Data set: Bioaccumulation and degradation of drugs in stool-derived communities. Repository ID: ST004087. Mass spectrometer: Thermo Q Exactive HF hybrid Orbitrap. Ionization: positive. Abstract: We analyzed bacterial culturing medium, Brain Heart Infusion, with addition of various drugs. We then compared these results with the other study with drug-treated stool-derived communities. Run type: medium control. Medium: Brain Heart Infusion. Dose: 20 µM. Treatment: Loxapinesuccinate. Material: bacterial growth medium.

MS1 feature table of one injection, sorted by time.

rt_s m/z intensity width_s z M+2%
172 252.1079 3.6e6 4 1 -
172 463.2037 2.1e6 3 1 33
172 234.0973 1.8e6 5 - -
172 387.1874 1.7e6 2 - -
172 348.0706 1.5e6 2 - -
172 278.1349 1.3e6 3 - -
172 450.2570 1.2e6 3 - -
172 409.2203 1.0e6 4 - -
172 428.2141 9.9e5 4 - -
172 679.6844 9.9e5 2 3 -
172 287.1173 8.1e5 2 - -
172 214.6344 8.0e5 2 - -
172 288.2278 8.0e5 2 - -
172 507.2693 7.4e5 2 - -
172 434.2246 6.0e5 4 - -
172 432.2819 5.5e5 4 - -
172 488.2836 5.3e5 3 - -
172 268.1656 4.5e5 3 - -
172 369.7294 4.4e5 2 - -
172 251.6528 4.3e5 2 - -
172 423.2226 4.2e5 4 - -
172 405.7819 4.1e5 2 - -
172 529.3349 3.8e5 2 - -
172 366.7295 3.3e5 2 - -
172 428.2618 2.5e6 2 1 -
172 442.7478 1.8e6 3 2 -
172 443.2182 1.8e6 2 2 -
172 724.3155 1.4e6 2 1 -
172 365.1056 1.2e6 2 - -
172 381.2134 1.0e6 3 - -
172 559.2721 9.3e5 2 - -
172 300.1667 8.6e5 2 - -
172 358.1721 8.4e5 4 - -
172 318.1298 6.9e5 5 - -
172 303.1745 6.2e5 2 - -
172 325.1129 6.1e5 2 - -
172 596.3768 5.4e5 2 - -
172 373.1835 4.2e5 4 - -
172 757.3741 4.1e5 3 - -
172 390.1777 4.1e5 2 - -
172 405.1982 3.8e6 2 1 -
172 443.7428 3.4e6 3 2 -
172 373.2448 2.7e6 3 - -
172 416.2140 2.6e6 2 1 -
172 600.2988 2.5e6 2 - -
172 418.2661 1.7e6 3 1 -
172 267.1010 1.1e6 2 - -
172 147.5873 1.1e6 2 - -
172 403.1823 8.6e5 3 - -
172 174.1602 7.6e5 3 - -
172 485.2352 7.3e5 3 - -
172 352.7267 6.9e5 2 - -
172 349.1906 5.9e5 2 - -
172 223.0748 4.2e5 3 - -
173 369.2498 3.8e6 2 1 -
173 185.1285 3.4e6 2 - -
173 414.2712 3.4e6 2 1 -
173 375.2236 3.3e6 3 - -
173 375.2354 3.0e6 3 1 -
173 661.3310 2.6e6 3 3 -
173 294.1673 2.1e6 2 - -
173 617.9849 2.0e6 2 - -
173 187.1260 1.8e6 2 - -
173 400.2555 1.5e6 2 - -
173 398.2038 1.1e6 3 - -
173 198.0874 1.1e6 3 - -
173 111.5591 1.1e6 2 - -
173 435.2084 1.0e6 3 - -
173 444.2816 1.0e6 4 - -
173 617.6509 1.0e6 2 1 -
173 111.5616 8.1e5 2 - -
173 626.3867 6.5e5 3 - -
173 318.2028 5.9e5 3 - -
173 414.2108 5.7e5 2 - -
173 325.0432 5.5e5 2 - -
173 250.1655 5.5e5 3 - -
173 499.2990 4.3e5 4 - -
173 297.1923 4.0e5 2 - -
173 278.6763 3.9e5 4 - -
173 224.6232 3.9e5 2 - -
173 549.3036 3.7e6 2 1 -
173 357.2498 3.6e6 2 1 -
173 179.1285 3.3e6 2 2 -
173 402.2462 2.3e6 3 1 -
173 422.2504 2.0e6 3 1 -
173 416.2617 1.5e6 4 - -
173 383.2038 1.5e6 3 - -
173 384.1879 1.1e6 4 - -
173 425.7248 1.0e6 2 2 -
173 589.2826 9.2e5 2 - -
173 521.2767 8.4e5 3 - -
173 489.2310 7.6e5 4 - -
173 618.3192 7.4e5 3 - -
173 460.2754 6.4e5 3 - -
173 61.5447 6.1e5 2 - -
173 474.2675 5.3e5 4 - -
173 68.5461 5.2e5 2 - -
173 224.1394 5.1e5 3 - -
173 421.1930 5.0e5 2 - -
173 612.3715 4.9e5 2 - -
173 313.6974 4.8e5 2 - -
173 229.1547 4.8e5 2 - -
173 61.5456 4.8e5 3 - -
173 247.1784 4.5e5 2 - -
173 172.1207 4.1e5 3 - -
173 68.5472 3.8e5 2 - -
173 608.2956 3.6e5 2 - -
173 408.2245 3.3e5 2 - -
174 679.3527 4.0e6 2 1 -
174 205.0820 3.9e6 4 1 -
174 331.2089 3.7e6 2 - -
174 360.6875 2.3e6 3 2 -
174 348.1403 2.3e6 2 - -
174 180.0867 2.2e6 2 - -
174 345.1768 1.9e6 2 - -
174 275.1552 1.8e6 2 2 -
174 374.2396 1.7e6 6 - -
174 472.2900 1.4e6 2 - -
174 388.2556 1.4e6 6 - -
174 312.1669 1.3e6 2 - -
174 546.2402 1.2e6 4 1 -
174 413.7629 1.2e6 2 - -
174 462.2198 1.2e6 2 - -
174 412.2189 1.1e6 1 - -
174 225.1235 9.2e5 2 - -
174 188.1394 8.4e5 2 - -
174 504.2488 7.8e5 2 - -
174 476.1613 7.5e5 2 - -
174 386.2038 7.3e5 3 - -
174 489.2766 7.3e5 2 2 -
174 547.2908 6.4e5 2 - -
174 275.1353 6.1e5 3 - -
174 764.3652 5.4e5 2 - -
174 621.8186 5.3e5 2 - -
174 257.1608 5.1e5 3 - -
174 548.2938 4.9e5 2 - -
174 355.2339 4.7e5 2 - -
174 295.0961 4.5e5 3 - -
174 318.6767 4.4e5 2 - -
174 338.1824 4.3e6 2 1 -
174 646.6616 3.4e6 2 3 -
174 328.1062 3.4e6 2 1 -
174 189.1347 3.0e6 2 - -
174 163.0714 3.0e6 2 - -
174 382.6862 2.7e6 2 2 -
174 74.0241 2.4e6 2 - -
174 201.0871 2.0e6 2 - -
174 631.2761 1.7e6 2 1 -
174 545.2558 1.0e6 2 - -
174 802.4458 1.0e6 2 1 -
174 485.7723 8.1e5 2 - -
174 323.1449 7.4e5 3 - -
174 455.2247 7.3e5 4 1 -
174 187.0714 7.0e5 2 - -
174 406.1822 6.9e5 2 - -
174 522.2666 6.8e5 3 - -
174 263.6347 6.7e5 2 - -
174 339.1401 6.3e5 2 - -
174 370.1726 5.2e5 2 - -
174 363.2010 5.1e5 2 - -
174 265.1947 4.8e5 4 - -
174 240.0973 4.6e5 2 - -
174 304.6515 4.4e5 4 - -
174 401.1784 4.1e5 2 - -
174 418.1931 3.7e5 6 - -
174 409.2076 3.6e5 3 - -
174 310.1762 4.0e6 2 1 -
174 259.1401 3.7e6 4 1 -
174 178.0710 3.4e6 2 - -
174 373.1718 3.1e6 2 - -
174 204.0980 2.4e6 3 - -
174 405.7111 1.4e6 2 2 -
174 561.2514 1.2e6 4 1 -
174 368.6975 8.4e5 2 2 -
174 208.0816 8.4e5 2 - -
174 306.1297 7.9e5 4 - -
174 191.0663 7.1e5 2 - -
174 222.0972 6.3e5 2 - -
174 523.2247 6.2e5 2 - -
174 581.8148 6.0e5 2 - -
174 388.1829 5.5e5 3 - -
174 264.1080 5.1e5 2 - -
174 449.1878 4.6e5 4 - -
174 401.7266 4.5e5 2 - -
174 306.6894 4.4e5 2 - -
174 728.6954 4.0e5 2 3 -
175 235.0925 4.3e6 2 1 -
175 157.1084 4.2e6 2 - -
175 324.0593 3.2e6 2 - -
175 282.1184 2.9e6 2 - -
175 133.5843 2.3e6 2 - -
175 250.0923 2.0e6 2 - -
175 220.0816 1.7e6 2 - -
175 274.1035 1.6e6 3 - -
175 192.0867 1.5e6 2 - -
175 112.0508 1.2e6 2 - -
175 555.2050 8.1e5 2 - -
175 378.1507 8.0e5 2 - -
175 411.1613 7.9e5 2 - -
175 264.1190 7.3e5 2 - -
